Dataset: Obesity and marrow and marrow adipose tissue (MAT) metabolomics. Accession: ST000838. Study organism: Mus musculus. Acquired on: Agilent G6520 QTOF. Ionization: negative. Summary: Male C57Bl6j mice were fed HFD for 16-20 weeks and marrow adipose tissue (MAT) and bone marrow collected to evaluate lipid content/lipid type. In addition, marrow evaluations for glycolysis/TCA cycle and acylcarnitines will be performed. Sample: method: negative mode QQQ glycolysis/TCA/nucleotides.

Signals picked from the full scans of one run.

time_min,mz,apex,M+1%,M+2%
16.96,191.023,6.6e2,-,-
16.96,257.930,6.3e2,-,-
16.96,532.316,5.3e2,-,-
16.97,256.236,8.4e2,-,-
16.97,446.247,5.2e2,-,-
16.97,420.234,4.2e2,-,-
16.97,390.255,4.1e2,-,-
16.97,331.100,3.8e2,-,-
16.99,530.321,8.5e2,-,-
16.99,472.252,7.8e2,-,-
16.99,161.046,7.4e2,-,-
16.99,205.070,5.5e2,-,-
16.99,313.910,4.9e2,-,-
16.99,282.254,4.7e2,-,-
16.99,173.080,4.3e2,-,-
16.99,458.227,4.2e2,-,-
17.01,671.340,5.0e2,-,-
17.01,534.807,4.0e2,-,-
17.01,661.376,4.0e2,-,-
17.02,306.075,8.5e2,-,-
17.02,504.296,7.3e2,-,-
17.02,330.922,7.1e2,-,-
17.02,347.086,5.3e2,-,-
17.02,430.837,4.9e2,-,-
17.02,372.867,4.8e2,-,-
17.02,435.275,4.1e2,-,-
17.02,153.869,3.8e2,-,-
17.04,344.007,8.6e2,-,-
17.04,250.979,5.9e2,-,-
17.04,272.885,5.5e2,-,-
17.06,517.287,7.4e2,-,-
17.06,499.280,6.7e2,-,-
17.06,388.136,6.0e2,-,-
17.06,464.271,5.5e2,-,-
17.06,191.053,4.7e2,-,-
17.06,500.265,4.0e2,-,-
17.07,294.891,8.7e2,-,-
17.07,486.260,7.1e2,-,-
17.07,402.998,7.0e2,-,-
17.07,671.334,4.9e2,-,-
17.07,203.092,4.6e2,-,-
17.07,727.366,3.9e2,-,-
17.09,418.228,7.5e2,-,-
17.09,449.289,5.6e2,-,-
17.09,358.158,5.2e2,-,-
17.09,338.898,5.2e2,-,-
17.09,546.318,4.3e2,-,-
17.11,145.051,9.1e2,-,-
17.11,274.056,7.1e2,-,-
17.11,177.042,6.5e2,-,-
17.11,227.201,5.5e2,-,-
17.11,316.062,5.1e2,-,-
17.11,697.345,4.6e2,-,-
17.11,136.935,4.4e2,-,-
17.14,337.901,8.3e2,-,-
17.14,531.300,8.1e2,-,-
17.14,419.218,4.7e2,-,-
17.16,326.028,5.4e2,-,-
17.16,395.867,4.8e2,-,-
17.16,636.360,3.8e2,-,-
17.17,173.081,8.4e2,-,-
17.17,697.355,3.9e2,-,-
17.17,372.871,3.7e2,-,-
17.21,444.864,4.8e2,-,-
17.21,499.276,4.7e2,-,-
17.21,477.261,3.9e2,-,-
17.22,168.988,8.8e2,-,-
17.22,579.327,4.2e2,-,-
17.24,637.336,6.1e2,-,-
17.24,401.197,5.0e2,-,-
17.24,235.925,4.0e2,-,-
17.26,490.287,6.7e2,-,-
17.26,347.009,4.3e2,-,-
17.27,194.998,8.6e2,-,-
17.27,139.033,5.4e2,-,-
17.29,491.272,6.3e2,-,-
17.31,195.993,5.5e2,-,-
17.31,194.992,5.5e2,-,-
17.32,318.979,8.5e2,-,-
17.32,282.252,6.3e2,-,-
17.34,545.295,3.8e2,-,-
17.36,257.932,6.6e2,-,-
17.36,699.352,4.5e2,-,-
17.37,477.276,5.3e2,-,-
17.37,532.318,4.1e2,-,-
17.39,133.013,5.7e2,-,-
17.39,416.267,3.8e2,-,-
17.39,420.222,3.8e2,-,-
17.41,294.890,7.5e2,-,-
17.41,274.056,6.9e2,-,-
17.41,241.218,5.0e2,-,-
17.42,274.051,8.2e2,-,-
17.42,531.307,5.4e2,-,-
17.42,447.267,5.1e2,-,-
17.44,348.873,6.7e2,-,-
17.44,329.090,5.1e2,-,-
17.46,130.993,6.2e2,-,-
17.46,502.273,5.2e2,-,-
17.46,605.347,3.9e2,-,-
17.47,337.898,7.0e2,-,-
17.47,345.093,6.5e2,-,-
17.47,449.290,6.4e2,-,-
17.47,544.300,4.5e2,-,-
17.49,326.022,5.9e2,-,-
17.51,517.287,7.2e2,-,-
17.51,727.365,4.2e2,-,-
17.51,358.156,4.0e2,-,-
17.52,348.877,9.0e2,-,-
17.52,270.900,8.6e2,-,-
17.52,338.901,4.9e2,-,-
17.52,316.064,4.9e2,-,-
17.52,579.335,4.2e2,-,-
17.52,681.343,3.8e2,-,-
17.54,504.293,7.8e2,-,-
17.54,325.176,5.3e2,-,-
17.55,257.927,8.4e2,-,-
17.55,138.979,8.4e2,-,-
17.55,173.078,6.7e2,-,-
17.55,291.086,6.3e2,-,-
17.55,112.050,3.8e2,-,-
17.57,313.056,8.1e2,-,-
17.57,499.279,5.7e2,-,-
17.57,506.290,4.1e2,-,-
17.59,119.036,7.7e2,-,-
17.59,418.233,6.8e2,-,-
17.59,168.990,5.4e2,-,-
17.59,471.261,5.3e2,-,-
17.59,214.915,4.5e2,-,-
17.59,313.909,4.0e2,-,-
17.59,546.313,3.9e2,-,-
17.59,235.929,3.7e2,-,-
17.60,418.225,5.9e2,-,-
17.60,233.062,5.6e2,-,-
17.60,458.222,4.3e2,-,-
17.62,274.052,8.8e2,-,-
17.62,502.267,6.4e2,-,-
17.62,671.335,5.7e2,-,-
17.62,477.261,5.0e2,-,-
17.62,317.095,4.0e2,-,-
17.64,311.909,7.3e2,-,-
17.64,330.927,6.7e2,-,-
17.64,412.826,5.5e2,-,-
17.64,367.889,5.0e2,-,-
17.65,398.865,4.4e2,-,-
17.65,130.087,3.8e2,-,-
17.67,430.837,5.1e2,-,-
17.67,444.866,4.1e2,-,-
17.69,485.269,6.8e2,-,-
17.69,329.029,5.2e2,-,-
17.69,347.093,4.8e2,-,-
17.70,486.254,7.7e2,-,-
17.70,419.215,6.0e2,-,-
17.70,332.144,4.9e2,-,-
17.70,277.139,4.1e2,-,-
17.70,579.327,3.9e2,-,-
17.72,313.053,7.4e2,-,-
17.72,270.906,6.9e2,-,-
17.72,250.975,6.2e2,-,-
17.72,511.289,5.3e2,-,-
17.72,397.866,4.8e2,-,-
17.72,445.233,4.6e2,-,-
17.72,155.946,4.2e2,-,-
17.74,372.869,6.1e2,-,-
17.74,401.200,5.6e2,-,-
17.74,250.981,5.1e2,-,-
17.74,195.993,4.4e2,-,-
17.74,697.347,4.3e2,-,-
17.74,257.819,4.1e2,-,-
17.74,316.065,3.9e2,-,-
17.75,136.891,5.9e2,-,-
17.77,345.096,7.3e2,-,-
17.77,472.252,7.0e2,-,-
17.77,299.821,4.0e2,-,-
17.79,464.270,7.5e2,-,-
17.79,211.931,4.1e2,-,-
17.79,581.353,3.8e2,-,-
17.79,238.979,3.7e2,-,-
17.80,473.265,8.4e2,-,-
17.80,326.020,4.8e2,-,-
17.82,505.288,8.2e2,43,-
17.82,187.098,7.3e2,-,-
17.82,188.984,5.5e2,-,-
17.82,368.886,5.3e2,-,-
17.82,445.248,4.8e2,-,-
17.82,416.270,4.5e2,-,-
17.84,371.870,6.6e2,-,-
17.84,176.045,6.5e2,-,-
17.84,418.227,5.8e2,-,-
17.84,673.337,5.5e2,-,-
17.85,313.056,6.2e2,-,-
17.85,330.922,5.8e2,-,-
17.85,527.281,4.8e2,-,-
17.87,323.001,8.7e2,-,-
17.87,282.253,4.3e2,-,-
17.87,459.312,3.9e2,-,-
17.89,531.305,7.0e2,-,-
17.89,338.894,6.6e2,-,-
17.89,449.288,4.8e2,-,-
17.89,398.860,4.5e2,-,-
17.89,475.288,3.9e2,-,-
